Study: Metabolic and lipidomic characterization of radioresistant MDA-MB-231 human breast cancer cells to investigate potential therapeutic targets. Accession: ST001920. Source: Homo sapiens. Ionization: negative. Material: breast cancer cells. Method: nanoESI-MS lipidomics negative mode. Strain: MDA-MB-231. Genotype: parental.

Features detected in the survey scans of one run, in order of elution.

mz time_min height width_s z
540.1 0.71 3.5e3 6 -
805.6 0.71 3.3e3 8 -
552.3 0.71 3.0e3 1 -
716.5 0.71 2.8e3 11 -
634.2 0.71 2.8e3 7 -
581.0 0.71 2.6e3 6 -
612.1 0.71 4.6e3 12 -
559.4 0.71 4.3e3 3 -
618.1 0.71 3.0e3 8 -
508.2 0.71 2.6e3 8 -
812.4 0.71 2.5e3 11 -
809.7 0.72 3.5e3 4 -
534.1 0.72 3.1e3 4 -
618.1 0.72 3.0e3 4 -
859.5 0.72 2.2e3 4 -
1054.8 0.72 2.2e3 2 -
511.1 0.72 4.0e3 6 1
567.0 0.72 3.8e3 4 -
508.6 0.72 3.7e3 3 -
784.7 0.72 3.6e3 4 -
617.2 0.72 3.2e3 5 -
766.6 0.72 3.0e3 2 -
622.0 0.72 2.3e3 13 -
864.6 0.72 4.2e3 3 -
776.6 0.72 3.4e3 2 -
556.7 0.72 3.3e3 6 -
539.1 0.72 5.6e3 4 -
861.6 0.72 4.3e3 5 -
886.9 0.72 4.2e3 1 -
759.0 0.72 3.5e3 8 -
575.9 0.72 3.3e3 4 -
1067.9 0.72 2.8e3 2 -
748.6 0.72 4.7e3 4 1
719.5 0.72 3.2e3 1 -
884.6 0.72 2.4e3 6 -
1045.6 0.72 2.2e3 1 -
790.6 0.73 4.0e3 2 -
552.2 0.73 3.9e3 7 -
746.6 0.73 3.4e3 7 -
832.4 0.73 3.3e3 7 -
1039.5 0.73 2.7e3 9 -
1038.3 0.73 2.4e3 7 -
590.1 0.73 4.9e3 8 -
556.9 0.73 4.0e3 10 -
552.1 0.73 3.3e3 8 -
642.0 0.73 3.3e3 9 -
580.8 0.73 2.5e3 4 -
596.6 0.73 4.6e3 1 -
616.6 0.73 4.2e3 2 1
591.9 0.73 4.1e3 3 -
579.9 0.73 3.5e3 2 -
630.7 0.73 3.1e3 12 -
1065.0 0.73 2.7e3 14 -
641.2 0.73 2.6e3 9 -
857.5 0.73 2.3e3 13 -
819.5 0.73 3.5e3 6 -
540.2 0.73 3.2e3 11 -
862.6 0.73 2.7e3 9 -
759.7 0.74 5.7e3 1 -
578.3 0.74 4.7e3 1 -
836.5 0.74 4.2e3 7 -
607.0 0.74 3.9e3 12 -
577.4 0.74 3.7e3 7 -
812.4 0.74 2.8e3 7 -
590.8 0.74 2.7e3 12 -
1014.7 0.74 2.3e3 4 1
583.1 0.74 5.4e3 8 -
758.1 0.74 4.4e3 7 -
719.6 0.74 3.2e3 2 -
632.1 0.74 2.8e3 3 -
792.4 0.74 2.3e3 5 1
623.5 0.74 2.3e3 2 -
538.1 0.74 4.8e3 8 -
511.8 0.74 2.4e3 9 -
716.7 0.74 2.3e3 2 -
578.1 0.74 5.5e3 7 -
595.0 0.74 5.5e3 3 -
550.2 0.74 3.8e3 3 -
609.6 0.74 3.8e3 10 -
511.4 0.74 3.4e3 1 -
762.3 0.74 3.3e3 3 1
1066.5 0.74 3.2e3 4 -
593.3 0.74 3.2e3 2 -
630.7 0.74 3.1e3 9 -
581.1 0.74 2.8e3 10 -
1041.5 0.74 2.8e3 11 -
766.5 0.74 2.4e3 5 -
789.5 0.74 5.6e3 14 -
549.7 0.74 2.8e3 6 -
1064.5 0.74 2.6e3 5 -
577.1 0.74 2.5e3 8 -
749.7 0.75 3.0e3 1 -
778.6 0.75 2.6e3 4 -
591.6 0.75 2.5e3 1 -
804.4 0.75 2.4e3 4 -
844.4 0.75 2.4e3 8 1
561.4 0.75 4.8e3 2 -
750.6 0.75 3.3e3 1 1
589.4 0.75 3.2e3 2 -
831.9 0.75 3.1e3 3 -
816.4 0.75 2.6e3 7 1
613.6 0.75 2.5e3 1 -
811.6 0.75 2.4e3 8 -
913.6 0.75 2.3e3 6 -
845.4 0.75 2.3e3 3 -
552.0 0.75 4.6e3 2 1
569.1 0.75 3.3e3 6 -
611.4 0.75 4.0e3 2 -
805.4 0.75 3.5e3 1 -
508.7 0.75 3.3e3 2 -
642.2 0.75 2.6e3 6 -
790.4 0.75 4.8e3 4 -
511.1 0.75 4.3e3 6 -
630.4 0.75 2.7e3 6 -
633.2 0.75 2.4e3 7 -
631.4 0.75 2.4e3 1 -
913.8 0.75 2.2e3 3 -
611.1 0.76 5.5e3 14 -
615.7 0.76 4.2e3 1 -
590.3 0.76 3.6e3 3 -
774.5 0.76 3.2e3 3 -
626.1 0.76 3.1e3 9 -
783.2 0.76 2.9e3 12 -
759.6 0.76 4.8e3 1 -
748.7 0.76 4.5e3 1 1
784.9 0.76 3.9e3 3 -
1039.5 0.76 2.7e3 11 -
1068.5 0.76 2.5e3 11 -
837.5 0.76 3.9e3 5 -
748.3 0.76 3.4e3 1 -
630.1 0.76 2.9e3 6 -
534.1 0.76 2.8e3 2 -
865.6 0.76 2.5e3 6 1
818.8 0.76 2.4e3 1 -
608.1 0.76 4.8e3 3 -
805.3 0.76 4.3e3 2 -
1014.8 0.76 2.4e3 2 -
641.4 0.76 2.3e3 4 -
538.8 0.77 4.5e3 5 -
888.6 0.77 4.2e3 3 1
819.4 0.77 3.8e3 9 -
776.6 0.77 3.4e3 4 -
775.6 0.77 3.1e3 12 -
647.1 0.77 2.5e3 9 -
871.7 0.77 2.4e3 1 -
839.6 0.77 2.2e3 2 -
594.9 0.77 4.9e3 1 -
834.5 0.77 4.0e3 4 -
534.1 0.77 3.5e3 9 -
538.5 0.77 3.2e3 5 -
616.9 0.77 3.0e3 10 -
863.3 0.77 2.9e3 2 -
634.0 0.77 2.4e3 7 -
1040.4 0.77 3.4e3 7 -
805.5 0.77 3.4e3 3 -
599.9 0.77 2.9e3 10 -
888.8 0.77 2.3e3 1 -
534.6 0.77 4.8e3 1 -
807.2 0.77 4.2e3 4 -
580.4 0.77 3.5e3 2 -
889.5 0.77 3.0e3 5 -
807.7 0.77 5.4e3 3 -
591.9 0.77 4.4e3 3 -
640.1 0.77 3.3e3 14 -
632.4 0.77 3.0e3 10 -
624.0 0.77 2.4e3 20 -
602.2 0.77 2.3e3 1 -
718.6 0.78 5.5e3 6 -
861.6 0.78 4.6e3 3 -
567.1 0.78 4.5e3 3 -
587.6 0.78 4.1e3 5 -
614.2 0.78 3.7e3 8 -
792.5 0.78 2.3e3 4 -
784.6 0.78 3.1e3 3 -
600.5 0.78 2.5e3 3 -
864.6 0.78 4.2e3 7 -
836.6 0.78 4.0e3 3 -
626.4 0.78 3.5e3 6 -
640.2 0.78 3.4e3 7 -
632.0 0.78 3.2e3 2 -
600.2 0.78 3.0e3 7 -
746.7 0.78 2.8e3 2 -
764.5 0.78 2.7e3 3 1
758.0 0.78 4.4e3 14 -
1038.5 0.78 2.9e3 3 -
540.4 0.78 2.2e3 1 -
597.4 0.78 4.1e3 7 -
641.9 0.78 2.7e3 3 -
636.1 0.78 2.3e3 9 -
1043.2 0.78 2.3e3 1 -
549.4 0.78 2.2e3 1 -
585.8 0.79 5.4e3 4 -
511.1 0.79 4.9e3 3 -
784.3 0.79 3.7e3 4 -
1067.1 0.79 3.6e3 6 -
818.0 0.79 2.9e3 2 -
791.5 0.79 2.6e3 4 -
635.0 0.79 2.5e3 5 -
1013.5 0.79 2.3e3 5 -
1063.7 0.79 2.3e3 10 -
